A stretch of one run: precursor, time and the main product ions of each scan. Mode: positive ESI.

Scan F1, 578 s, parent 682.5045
182.112:16 452.107:19 453.109:49 467.133:18 482.157:15 497.106:20 509.333:15 511.114:17 554.510:51 555.183:38 555.522:30 599.175:63 600.165:18 601.171:18 620.316:16 645.313:37 679.341:16 682.500:100

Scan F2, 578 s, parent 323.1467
153.073:6 163.124:8 167.057:7 182.093:7 187.075:7 211.075:13 213.054:9 218.852:6 241.048:20 241.087:7 244.073:10 255.063:13 281.079:46 282.082:17 285.108:20 299.089:6 316.235:7 323.149:100

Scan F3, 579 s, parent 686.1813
453.111:26 482.152:11 484.152:11 497.106:13 555.178:24 556.180:17 557.176:17 558.191:11 599.174:100 600.175:52 601.178:35 642.193:20 644.187:14 645.303:36 646.306:13 682.506:49 683.513:38 684.515:14

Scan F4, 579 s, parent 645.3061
95.085:13 161.135:11 178.084:12 265.139:15 309.126:12 323.149:11 345.263:10 411.070:12 441.117:27 473.178:12 548.710:12 596.046:11 609.454:12 624.469:11 642.376:29 642.495:17 643.485:13 645.301:100

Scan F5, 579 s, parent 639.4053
111.082:7 175.145:7 191.110:8 203.183:8 229.084:8 365.200:11 411.111:6 451.330:8 473.180:18 494.263:6 581.368:35 582.362:16 595.249:8 621.278:7 623.480:11 637.131:7 637.303:6 639.409:100

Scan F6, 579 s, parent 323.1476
119.020:10 153.069:8 168.056:8 211.072:9 213.055:12 223.078:7 227.072:15 239.075:18 244.103:11 255.068:16 270.089:7 280.231:9 281.081:20 285.121:9 297.107:9 299.088:9 321.141:8 323.147:100

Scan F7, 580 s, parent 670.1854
345.238:17 491.127:12 520.135:22 521.135:11 535.147:11 547.116:14 548.126:11 550.142:12 592.155:70 593.158:28 594.157:26 595.151:15 621.276:21 622.279:13 652.176:100 653.179:47 654.179:35 655.182:14

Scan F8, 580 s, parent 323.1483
113.059:7 163.151:7 203.018:7 229.086:7 239.074:10 241.050:11 253.091:16 265.085:7 267.069:8 271.093:19 281.079:45 281.319:10 283.031:7 285.095:8 299.093:8 314.087:9 321.199:8 323.149:100

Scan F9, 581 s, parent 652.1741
224.136:23 239.092:18 313.122:17 327.164:25 391.257:17 461.206:31 490.125:29 491.133:20 504.143:31 519.095:17 520.134:26 547.149:29 592.150:64 593.165:30 594.161:26 607.253:17 615.285:24 652.172:100

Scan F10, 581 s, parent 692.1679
367.222:5 594.167:5 598.143:12 600.165:6 601.151:4 614.136:14 617.137:5 632.176:5 642.125:13 643.134:5 644.127:5 672.621:6 673.435:5 674.150:11 674.431:4 676.158:5 680.091:4 692.167:100

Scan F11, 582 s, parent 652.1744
172.993:26 209.170:30 229.077:40 287.164:28 325.168:26 421.200:31 423.239:49 521.131:27 548.136:38 551.156:42 592.157:47 593.158:40 594.161:40 595.143:27 611.288:29 615.297:31 621.275:26 652.175:100

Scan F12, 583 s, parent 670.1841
243.167:10 345.237:14 490.123:11 520.130:22 521.133:17 535.125:13 537.169:10 547.128:11 548.124:9 550.131:9 592.154:91 593.153:27 594.148:25 595.155:20 635.224:13 652.175:100 653.183:49 654.172:51

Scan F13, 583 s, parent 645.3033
133.099:13 145.100:10 191.829:21 210.085:14 255.094:9 335.251:11 403.194:19 441.179:9 458.298:10 495.169:10 510.218:8 540.267:12 572.134:8 587.147:12 615.255:8 642.304:8 642.384:9 645.301:100

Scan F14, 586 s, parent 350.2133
97.065:4 101.059:4 107.090:6 113.033:5 119.088:6 163.143:5 163.843:5 175.046:6 243.077:5 253.055:4 259.091:5 264.056:5 283.119:5 291.172:5 293.129:4 308.237:4 333.310:4 350.215:100

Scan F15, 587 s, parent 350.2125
109.101:10 113.094:10 185.143:10 209.998:12 236.091:10 237.109:21 239.134:14 244.088:18 244.783:10 248.251:9 273.158:12 293.236:14 307.139:10 327.036:11 329.168:14 338.173:10 348.210:11 350.216:100

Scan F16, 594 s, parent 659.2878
135.115:4 189.128:3 221.105:4 231.960:3 313.186:5 315.183:4 325.174:4 337.283:4 407.188:4 428.356:3 550.239:4 563.374:3 597.392:3 613.336:4 628.768:4 638.143:4 656.325:8 659.288:100

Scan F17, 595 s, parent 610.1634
349.141:10 481.149:5 492.103:6 506.115:6 520.095:9 534.109:12 535.115:6 536.111:15 548.124:6 549.138:14 564.159:76 565.160:29 566.154:36 567.163:11 582.169:21 583.172:7 584.173:9 610.164:100

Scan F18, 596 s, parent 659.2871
197.077:15 295.193:10 313.201:16 314.205:16 331.214:31 403.186:15 413.351:18 425.171:9 426.089:11 465.150:8 533.385:10 534.483:11 596.178:9 612.315:11 656.348:8 657.270:11 657.348:11 659.297:100

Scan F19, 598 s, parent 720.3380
306.278:6 490.233:5 517.242:7 545.236:9 546.238:5 560.265:19 582.161:9 604.293:6 632.319:11 633.291:6 633.332:5 647.323:6 659.410:5 660.305:7 661.329:74 662.337:31 663.332:8 720.341:100

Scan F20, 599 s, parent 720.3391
432.989:6 447.192:7 475.201:9 517.243:10 517.276:8 532.269:6 545.233:9 546.246:13 560.267:10 582.168:12 632.281:6 633.340:14 634.343:7 646.314:10 661.326:90 662.329:46 663.325:17 720.342:100

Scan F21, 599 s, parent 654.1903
464.104:6 479.127:8 492.101:13 493.109:8 494.107:9 494.150:45 495.156:23 496.151:24 506.112:24 508.114:7 520.134:6 521.139:10 522.141:11 594.168:100 595.173:38 596.169:55 597.171:13 654.190:40

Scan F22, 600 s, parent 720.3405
148.999:12 335.118:12 403.186:16 446.191:11 462.224:12 472.210:12 489.221:14 491.301:11 517.242:12 532.271:17 545.243:19 560.259:20 562.238:13 618.305:16 646.292:19 661.325:100 662.325:52 720.341:78

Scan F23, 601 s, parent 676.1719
123.115:6 157.099:6 402.288:5 417.310:6 496.152:12 578.173:7 585.155:7 596.157:11 600.158:81 601.159:29 602.152:61 603.161:16 644.139:25 645.143:21 646.138:14 666.135:6 673.169:9 676.176:100

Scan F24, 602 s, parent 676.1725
349.157:5 494.140:10 496.155:6 594.167:7 600.155:100 601.159:26 602.155:41 603.149:12 604.164:7 618.161:9 644.153:25 645.151:18 646.157:6 647.144:7 668.134:7 673.170:10 674.179:12 676.168:94

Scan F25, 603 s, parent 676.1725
133.099:4 417.297:6 452.219:5 551.506:4 564.168:6 594.163:4 600.158:64 601.154:14 602.157:16 603.159:8 644.153:20 645.138:7 646.145:9 647.145:6 650.114:4 673.671:4 674.162:8 676.175:100

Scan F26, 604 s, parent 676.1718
107.087:7 209.077:8 239.245:5 327.151:5 349.145:6 417.290:14 421.203:5 550.499:6 571.116:11 600.156:100 601.158:26 602.152:38 603.160:27 644.152:27 645.154:11 646.158:13 673.666:7 676.175:90

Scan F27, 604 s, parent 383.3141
130.076:2 165.054:2 172.831:2 191.930:2 215.036:2 243.068:2 253.099:2 257.081:4 259.092:2 263.235:1 271.097:4 282.288:2 295.192:2 313.146:12 316.152:2 381.211:2 381.235:3 383.314:100

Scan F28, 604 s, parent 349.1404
85.064:15 157.101:16 167.032:12 181.082:12 187.029:11 193.093:11 227.062:13 227.128:20 237.092:16 248.141:13 269.109:16 273.144:12 280.134:13 289.135:13 307.169:9 347.149:10 347.197:10 349.139:100

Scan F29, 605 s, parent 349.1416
105.073:9 133.087:7 136.007:7 179.139:8 191.154:8 205.189:9 213.056:6 215.058:7 221.082:9 228.084:9 245.088:6 250.115:6 291.155:10 303.011:7 303.145:8 329.906:7 337.185:9 349.139:100

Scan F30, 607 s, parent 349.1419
107.959:7 112.994:9 136.061:7 213.064:8 216.081:9 229.084:7 237.149:13 245.078:10 259.945:9 274.070:10 291.124:7 291.161:7 308.346:11 310.145:8 313.123:10 340.244:9 341.134:10 349.144:100

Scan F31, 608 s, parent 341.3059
120.895:9 125.135:10 137.065:9 186.160:8 187.041:9 209.078:9 213.022:11 228.081:9 255.118:12 259.199:8 266.103:9 267.116:8 281.151:9 285.082:14 285.278:9 339.139:9 339.172:10 341.309:100

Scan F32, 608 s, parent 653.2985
465.230:12 493.260:14 494.149:15 494.258:7 495.155:10 496.159:7 537.179:7 537.251:16 538.257:8 551.262:12 561.226:9 565.273:10 566.289:37 567.294:10 594.163:29 595.170:12 596.169:14 653.302:100

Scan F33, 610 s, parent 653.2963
478.237:15 492.099:22 493.103:16 493.266:18 494.108:19 494.151:29 495.153:16 506.112:19 523.227:17 566.284:32 567.283:20 594.169:100 595.169:42 596.175:17 607.247:15 609.355:19 651.297:22 653.292:99

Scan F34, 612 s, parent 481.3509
95.080:2 100.120:3 181.084:2 191.065:3 207.071:2 237.113:3 250.982:2 251.067:25 252.068:8 265.055:3 269.077:7 270.084:4 281.075:3 441.127:3 478.239:3 479.224:2 479.342:3 481.351:100

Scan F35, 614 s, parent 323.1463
115.053:7 168.058:5 176.051:6 183.082:11 189.053:6 211.081:6 215.031:7 217.052:12 219.174:13 238.166:9 239.071:11 254.071:7 255.062:19 265.102:6 281.078:51 297.111:21 299.072:8 323.147:100

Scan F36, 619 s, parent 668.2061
479.131:10 492.096:15 493.103:9 494.111:9 494.154:52 495.154:16 496.151:21 506.115:27 507.120:8 508.118:11 520.131:9 521.139:12 522.141:10 594.170:100 595.172:35 596.167:51 597.171:14 668.206:39

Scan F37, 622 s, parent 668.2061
479.126:9 492.100:16 493.106:12 494.150:66 495.155:19 496.149:21 506.117:26 507.118:16 520.131:13 521.131:8 522.146:10 524.145:8 594.168:100 595.172:43 596.169:54 597.174:21 666.595:12 668.205:50

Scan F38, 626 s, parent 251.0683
123.045:8 130.047:13 136.932:6 158.071:11 166.088:8 191.059:6 193.053:7 194.805:4 195.181:5 221.923:9 230.026:7 251.065:100

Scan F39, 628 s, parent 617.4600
80.947:9 137.065:10 153.058:11 162.047:10 170.054:11 249.160:13 297.109:10 297.165:13 349.095:13 356.189:10 517.239:12 540.028:10 547.250:13 556.276:10 614.247:11 614.329:16 615.406:15 617.456:100

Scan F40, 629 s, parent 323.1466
110.033:14 121.105:16 155.084:14 189.004:20 201.054:17 203.032:12 217.060:17 225.099:23 239.071:35 241.050:18 253.086:12 255.068:40 267.155:16 281.084:84 282.089:24 297.111:21 299.087:23 323.148:100

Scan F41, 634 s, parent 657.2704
148.120:9 263.082:10 300.283:9 358.299:9 398.329:10 403.196:9 452.102:9 462.187:9 507.144:10 534.512:9 537.169:9 594.162:16 596.164:12 637.293:9 654.285:12 654.445:8 655.303:10 657.274:100

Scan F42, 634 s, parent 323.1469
153.054:9 155.089:9 185.057:11 193.086:9 241.050:8 243.065:11 254.094:9 255.117:8 280.276:11 281.042:9 281.079:43 282.096:9 283.086:9 285.113:14 297.110:10 311.141:8 321.151:11 323.147:100

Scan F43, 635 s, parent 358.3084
80.946:13 105.067:19 124.084:13 151.041:13 162.911:16 184.852:11 199.083:11 206.060:18 209.081:20 219.113:15 230.895:13 306.799:9 318.035:10 327.070:11 333.297:11 355.061:11 356.179:16 358.310:100

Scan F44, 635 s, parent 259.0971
189.054:8 193.045:2 201.053:3 202.026:2 202.059:2 203.031:3 205.050:14 213.056:2 217.048:10 217.084:4 226.060:2 227.071:9 228.080:2 229.050:30 230.055:3 243.063:4 244.070:3 259.097:100

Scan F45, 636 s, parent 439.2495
123.044:6 131.085:6 140.071:6 141.993:6 147.122:5 175.038:6 175.147:9 177.096:6 177.170:6 188.023:5 193.129:6 197.014:6 237.109:7 283.144:6 295.115:7 383.363:5 437.204:9 439.247:100

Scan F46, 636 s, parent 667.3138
95.083:33 113.063:42 317.206:35 335.191:43 340.180:29 345.241:37 349.148:45 441.235:31 503.265:50 521.253:45 565.241:91 566.242:31 594.176:48 649.256:48 664.485:56 665.350:40 665.437:31 667.308:100

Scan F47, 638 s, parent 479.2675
110.068:4 125.133:5 142.028:6 154.105:6 155.000:5 223.047:5 229.082:5 251.042:6 251.070:65 252.072:27 269.076:26 322.120:5 325.016:4 367.166:6 476.405:5 477.258:6 477.378:7 479.271:100

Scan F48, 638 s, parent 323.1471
128.042:26 129.074:33 155.088:26 163.144:27 177.165:29 179.069:32 187.061:36 203.177:32 211.076:53 213.054:50 219.177:26 221.864:28 241.057:70 243.075:28 253.083:56 271.103:77 281.080:100 297.112:42

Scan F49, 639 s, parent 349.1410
95.091:13 149.058:9 150.983:8 151.013:9 159.131:8 160.992:8 163.068:6 189.042:8 207.104:7 213.057:8 215.028:6 219.132:8 229.020:7 229.087:6 292.159:7 344.296:6 347.170:9 349.143:100

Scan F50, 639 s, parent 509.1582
163.115:11 225.136:10 229.081:12 251.068:16 252.060:13 265.084:31 269.084:10 281.080:100 282.085:38 293.167:11 299.085:33 367.315:11 417.326:16 430.754:13 506.447:14 507.177:13 507.260:18 507.305:21

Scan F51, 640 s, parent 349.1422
123.076:7 163.146:9 186.958:4 192.028:8 193.952:6 229.130:10 259.085:6 261.010:6 263.076:5 263.159:5 268.167:3 286.119:5 293.073:11 293.129:6 337.151:3 347.216:7 349.147:100

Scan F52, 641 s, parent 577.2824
346.247:3 349.142:5 419.189:4 419.224:6 421.238:10 422.234:3 433.200:15 434.204:6 447.219:5 461.196:3 475.248:3 493.255:3 521.259:8 549.287:15 550.254:3 550.285:7 562.287:3 577.282:100

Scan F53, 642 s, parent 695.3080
479.212:23 491.227:10 507.232:12 535.250:12 536.279:10 561.252:10 573.482:13 579.261:22 580.292:12 589.246:17 590.251:11 593.279:16 608.301:62 610.317:9 636.291:9 649.263:18 651.286:11 695.304:100

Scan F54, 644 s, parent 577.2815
391.188:6 405.205:6 406.212:5 420.226:6 421.238:11 433.202:11 433.240:6 434.209:7 449.229:5 460.222:6 461.197:8 461.232:9 533.252:5 549.291:13 550.285:10 561.282:22 562.290:13 577.282:100

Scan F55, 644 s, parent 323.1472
96.041:14 143.975:13 170.078:13 212.078:13 215.032:14 233.903:14 237.085:15 239.069:27 249.902:14 253.080:17 271.099:19 281.072:56 282.074:23 285.111:26 285.281:14 321.161:32 321.251:12 323.147:100

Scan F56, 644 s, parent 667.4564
81.031:12 95.087:14 148.998:25 239.879:13 281.132:12 335.178:17 345.243:12 346.240:23 367.169:13 390.365:15 411.105:14 509.123:14 542.674:12 592.152:13 597.414:16 663.417:13 665.435:25 667.460:100

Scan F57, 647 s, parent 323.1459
180.919:7 197.093:6 202.867:7 211.077:8 213.054:12 213.092:7 227.068:15 239.074:8 241.052:25 243.070:6 255.065:11 261.893:8 271.093:19 279.102:6 281.078:16 282.079:6 297.111:9 323.150:100

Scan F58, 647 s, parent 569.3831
83.086:17 107.083:15 165.087:16 178.945:17 218.829:13 225.108:16 235.014:12 236.134:15 237.113:25 243.170:17 262.093:13 345.239:22 407.220:19 421.240:18 528.161:14 567.297:73 567.362:31 569.385:100

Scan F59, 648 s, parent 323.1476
99.986:6 130.077:6 168.060:6 173.060:6 239.070:30 241.054:11 244.126:8 253.088:10 255.061:10 271.094:7 281.077:24 283.093:6 288.085:6 290.312:8 307.317:6 311.141:9 321.211:10 323.151:100

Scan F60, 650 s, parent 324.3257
83.087:15 114.093:12 137.058:18 155.082:14 165.071:15 211.074:14 213.057:24 239.071:57 241.049:19 255.060:15 259.096:24 261.894:25 271.096:63 272.100:19 285.112:34 297.110:28 307.301:28 324.328:100

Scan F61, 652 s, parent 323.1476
89.059:11 126.968:9 137.057:12 155.090:9 159.120:17 183.080:10 205.075:12 211.092:9 241.052:10 254.092:12 265.103:13 281.080:19 282.083:19 285.121:11 285.275:17 307.235:10 321.128:13 323.145:100

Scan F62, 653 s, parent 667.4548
91.052:1 301.214:2 333.203:19 334.200:3 335.258:3 345.242:4 349.140:2 389.225:6 411.106:2 441.110:1 535.159:1 585.056:2 632.298:2 664.315:2 664.459:2 665.367:1 665.494:9 667.454:100

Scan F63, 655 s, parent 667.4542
125.061:1 303.152:1 320.295:1 333.204:15 334.204:1 335.217:1 335.261:3 345.241:1 389.230:10 390.234:1 391.228:1 411.114:1 581.379:3 582.377:1 664.932:1 665.337:1 665.486:2 667.454:100

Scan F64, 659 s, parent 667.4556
333.204:16 407.224:10 421.244:10 439.246:14 451.213:26 452.217:13 465.230:28 503.241:15 504.250:12 537.240:10 549.287:26 566.286:17 575.270:12 599.424:14 600.432:12 649.308:9 650.300:12 667.454:100

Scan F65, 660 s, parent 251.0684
113.096:10 131.042:10 145.047:5 163.113:15 192.071:16 204.137:12 238.944:10 249.031:8 251.066:100

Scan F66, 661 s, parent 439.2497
93.070:4 107.085:5 119.083:5 151.144:3 177.159:6 179.196:6 181.086:3 194.077:3 198.009:3 229.035:3 252.127:3 299.202:3 301.219:4 311.144:4 365.167:4 437.215:8 437.270:5 439.251:100

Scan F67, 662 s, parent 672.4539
318.280:4 335.183:73 336.178:11 337.278:7 391.210:39 392.218:11 453.217:5 466.230:4 568.293:8 652.577:4 668.458:8 668.613:7 669.320:25 669.466:17 669.621:12 670.331:7 670.614:7 672.456:100

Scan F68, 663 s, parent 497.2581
91.037:66 97.027:83 107.085:60 123.117:30 153.018:39 167.042:35 173.134:32 225.018:30 226.046:41 227.038:100 229.046:37 279.095:36 279.226:54 332.156:95 333.158:56 335.255:64 336.152:51 480.312:30

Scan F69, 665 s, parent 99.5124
78.998:13 88.004:100 97.011:29 99.514:21

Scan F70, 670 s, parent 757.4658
137.059:35 138.065:7 161.097:7 175.117:7 183.041:14 204.184:7 231.175:24 249.184:13 250.191:6 277.180:78 278.185:28 352.221:6 613.447:100 614.454:51 615.461:9 631.457:16 754.537:12 755.539:11

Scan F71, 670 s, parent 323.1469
99.042:12 142.076:11 155.088:12 158.099:13 183.080:20 191.069:22 191.113:12 193.044:10 195.057:10 215.071:18 235.129:13 239.068:31 241.055:30 243.934:10 255.075:12 281.082:33 282.074:17 323.146:100

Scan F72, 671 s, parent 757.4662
111.047:6 125.063:8 137.061:51 151.075:9 157.100:7 203.177:19 213.167:8 231.173:11 249.185:13 251.191:6 277.180:55 278.183:16 351.214:12 613.451:100 614.450:70 615.445:12 631.451:22 632.455:10

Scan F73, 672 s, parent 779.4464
95.084:14 109.100:12 130.076:9 159.117:9 301.214:11 335.257:17 351.222:23 373.199:25 489.018:13 613.485:13 643.285:22 644.312:11 653.436:100 654.448:34 671.465:15 673.464:12 777.500:11 779.448:96

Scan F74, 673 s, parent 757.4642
93.073:6 120.970:8 137.060:51 137.134:6 147.043:6 149.130:6 203.183:9 231.172:6 249.189:10 277.179:44 278.182:15 335.145:6 613.446:100 614.449:43 615.460:12 631.450:5 632.459:7 755.430:6

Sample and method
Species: Citrus sinensis
MS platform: maXis 4G
Preparation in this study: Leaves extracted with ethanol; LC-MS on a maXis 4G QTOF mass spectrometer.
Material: leaf
Extract: ethanol
Method: maXis 4G LC-MS
Study: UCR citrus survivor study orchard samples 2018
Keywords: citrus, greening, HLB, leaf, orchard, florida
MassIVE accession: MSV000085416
